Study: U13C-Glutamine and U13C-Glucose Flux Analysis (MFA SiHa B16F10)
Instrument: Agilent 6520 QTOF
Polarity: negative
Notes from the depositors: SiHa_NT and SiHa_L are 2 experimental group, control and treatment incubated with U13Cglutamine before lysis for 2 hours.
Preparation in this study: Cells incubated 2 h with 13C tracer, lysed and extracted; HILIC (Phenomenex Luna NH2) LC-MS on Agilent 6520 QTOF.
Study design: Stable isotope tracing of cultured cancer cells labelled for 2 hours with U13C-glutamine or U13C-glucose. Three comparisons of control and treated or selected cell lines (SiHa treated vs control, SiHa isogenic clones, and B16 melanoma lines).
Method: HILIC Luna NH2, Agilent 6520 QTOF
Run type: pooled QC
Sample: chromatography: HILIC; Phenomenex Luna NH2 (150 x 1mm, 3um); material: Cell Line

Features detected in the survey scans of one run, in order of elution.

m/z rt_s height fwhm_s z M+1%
272.098 1076 2.1e3 21 - -
196.914 1076 1.8e3 9 - -
332.872 1076 1.3e3 8 - -
196.998 1077 2.1e3 45 - -
286.914 1078 3.6e3 44 - -
254.902 1078 2.2e3 17 - -
309.089 1078 1.6e3 22 - -
233.052 1082 2.0e3 13 - -
189.044 1082 1.7e3 13 - -
141.018 1083 2.7e3 66 - -
264.010 1083 2.5e3 27 - -
134.975 1083 2.1e3 111 - -
247.055 1083 2.0e3 10 - -
416.271 1083 2.0e3 170 - -
344.038 1083 1.3e3 26 - -
514.949 1083 1.3e3 83 1 54
288.922 1084 1.6e3 6 - -
59.017 1085 3.5e3 263 - -
176.931 1085 2.5e3 100 - -
372.865 1085 1.2e3 37 - -
308.083 1086 3.5e3 24 - -
177.035 1086 2.3e3 38 - -
424.091 1086 1.3e3 18 - -
271.882 1086 1.2e3 40 - -
211.079 1087 1.8e3 135 - -
276.879 1087 1.2e3 11 - -
214.916 1088 3.2e3 43 - -
208.073 1089 2.0e3 132 - -
459.310 1089 1.1e3 32 - -
348.854 1090 1.4e3 12 - -
473.845 1090 1.2e3 64 - -
272.882 1091 4.0e3 23 - -
208.937 1091 3.5e3 49 - -
308.080 1091 3.0e3 13 - -
288.911 1091 1.9e3 13 - -
230.862 1091 1.4e3 15 - -
198.960 1091 1.3e3 13 - -
204.037 1091 1.1e3 14 - -
452.097 1092 2.8e3 16 1 27
214.912 1092 2.7e3 7 - -
395.869 1092 2.4e3 61 - -
248.872 1092 2.3e3 36 - -
271.100 1092 2.3e3 46 - -
295.986 1092 1.9e3 9 - -
275.105 1092 1.6e3 7 - -
330.848 1092 1.4e3 18 - -
260.919 1092 1.3e3 56 - -
356.997 1092 1.2e3 30 - -
281.039 1092 1.2e3 18 - -
414.873 1093 2.3e3 47 - -
236.869 1093 1.4e3 34 - -
255.235 1093 1.2e3 110 - -
272.094 1094 2.3e3 16 - -
412.823 1094 2.0e3 28 - -
289.063 1094 1.5e3 9 - -
270.932 1095 3.1e3 45 - -
196.912 1095 2.3e3 7 - -
204.915 1095 2.0e3 95 - -
380.907 1095 1.9e3 60 - -
616.983 1095 1.5e3 20 - -
430.827 1095 1.2e3 16 - -
254.964 1096 2.1e3 19 - -
271.886 1098 1.3e3 6 - -
475.307 1098 1.3e3 33 1 40
402.997 1100 3.9e3 21 1 17
275.108 1100 1.5e3 40 - -
638.966 1100 1.4e3 17 - -
230.864 1100 1.4e3 7 - -
350.854 1100 1.2e3 10 - -
188.907 1101 2.5e3 51 - -
375.983 1102 2.2e3 33 - -
177.034 1102 1.9e3 9 - -
307.992 1102 1.4e3 20 - -
376.987 1103 2.8e3 9 - -
374.978 1104 3.3e3 32 - -
742.069 1104 2.7e3 21 - -
147.031 1104 2.2e3 30 - -
377.990 1104 1.6e3 14 - -
150.947 1104 1.6e3 25 - -
176.047 1105 3.2e3 190 - -
371.977 1105 1.8e3 31 - -
430.819 1105 1.3e3 14 - -
415.091 1106 1.3e3 23 - -
308.840 1107 2.1e3 23 - -
309.508 1107 1.1e3 24 - -
373.976 1108 2.2e3 33 - -
271.881 1108 1.3e3 9 - -
205.038 1109 3.8e3 25 - -
413.086 1109 1.6e3 23 - -
131.030 1109 1.3e3 14 - -
116.027 1109 1.2e3 27 - -
112.014 1110 3.6e3 23 - -
376.990 1111 2.2e3 9 - -
412.085 1111 1.1e3 29 - -
425.094 1112 1.4e3 21 - -
87.011 1113 1.8e3 17 - -
156.990 1113 1.6e3 5 - -
414.091 1113 1.2e3 27 - -
411.079 1114 3.2e3 26 - -
301.011 1114 1.3e3 31 - -
133.034 1115 1.9e3 21 - -
85.032 1115 1.6e3 23 - -
449.289 1115 1.3e3 35 - -
332.869 1116 1.4e3 13 - -
196.994 1117 1.8e3 19 - -
131.027 1117 1.6e3 18 - -
254.961 1118 2.1e3 26 - -
285.052 1118 2.0e3 7 - -
132.031 1118 1.7e3 24 - -
130.024 1118 1.5e3 21 - -
192.954 1119 2.4e3 25 - -
228.979 1119 1.4e3 6 - -
184.987 1120 1.6e3 22 - -
249.020 1121 1.9e3 32 - -
187.997 1121 1.6e3 11 - -
447.276 1121 1.5e3 148 - -
475.303 1121 1.3e3 76 - -
270.930 1122 3.3e3 25 - -
397.864 1122 1.9e3 15 - -
412.822 1122 1.3e3 15 - -
376.988 1123 2.0e3 14 - -
196.910 1127 1.8e3 12 - -
414.865 1127 1.7e3 20 - -
461.290 1127 1.3e3 46 - -
356.845 1127 1.2e3 13 - -
253.022 1128 2.2e3 32 - -
358.882 1128 1.2e3 20 - -
348.849 1129 1.7e3 55 - -
176.984 1130 2.6e3 90 - -
233.047 1130 1.7e3 77 - -
211.917 1130 1.3e3 86 - -
175.958 1130 1.2e3 49 - -
313.996 1132 1.2e3 20 - -
220.890 1133 2.8e3 110 - -
254.901 1133 2.6e3 56 - -
196.995 1133 2.1e3 24 - -
451.307 1133 2.0e3 21 1 28
430.826 1133 1.7e3 20 - -
439.965 1133 1.3e3 18 - -
219.565 1133 1.2e3 17 - -
314.877 1133 1.2e3 9 - -
236.870 1134 1.9e3 5 - -
447.273 1134 1.2e3 7 - -
271.100 1136 2.0e3 16 - -
211.919 1137 1.3e3 14 - -
328.056 1137 1.1e3 28 - -
330.903 1138 2.5e3 9 - -
192.071 1138 1.5e3 47 - -
146.033 1138 1.4e3 36 - -
354.851 1139 1.3e3 77 - -
312.840 1139 1.3e3 17 - -
272.884 1140 3.4e3 18 1 18
285.100 1140 2.1e3 113 - -
500.842 1140 1.3e3 32 - -
190.902 1140 1.3e3 52 - -
344.035 1140 1.2e3 37 - -
380.907 1141 2.0e3 41 - -
374.859 1141 2.0e3 35 - -
432.266 1141 1.5e3 166 - -
348.852 1142 2.0e3 17 - -
304.172 1145 1.2e3 16 - -
211.916 1147 1.3e3 8 - -
433.292 1147 1.3e3 48 - -
208.937 1148 2.9e3 122 - -
253.023 1148 2.5e3 26 - -
196.913 1148 2.4e3 18 - -
177.035 1148 1.9e3 43 - -
440.948 1149 3.3e3 22 - -
424.979 1149 1.5e3 20 - -
330.996 1149 1.5e3 48 - -
214.914 1150 2.9e3 15 - -
270.936 1151 3.4e3 12 - -
196.911 1151 2.4e3 31 - -
260.922 1151 1.7e3 23 - -
410.026 1151 1.2e3 16 - -
408.013 1153 2.9e3 19 - -
311.096 1153 1.2e3 21 - -
379.912 1153 1.2e3 61 - -
406.007 1153 1.1e3 20 - -
312.899 1154 2.3e3 24 - -
271.100 1154 2.1e3 60 - -
371.869 1154 1.5e3 43 - -
308.081 1155 2.8e3 55 - -
265.007 1155 1.7e3 37 - -
346.058 1156 2.9e3 22 - -
264.011 1156 2.2e3 42 - -
480.975 1156 1.8e3 21 - -
485.975 1156 1.3e3 20 - -
273.014 1156 1.2e3 23 - -
457.832 1156 1.2e3 36 - -
372.872 1156 1.2e3 13 - -
372.974 1157 1.2e3 7 - -
312.894 1158 2.5e3 6 - -
192.954 1158 2.4e3 43 - -
428.031 1158 2.2e3 23 1 41
581.977 1158 1.4e3 18 - -
468.994 1158 1.3e3 21 - -
415.875 1158 1.3e3 28 - -
211.075 1158 1.2e3 8 - -
248.975 1159 2.1e3 38 - -
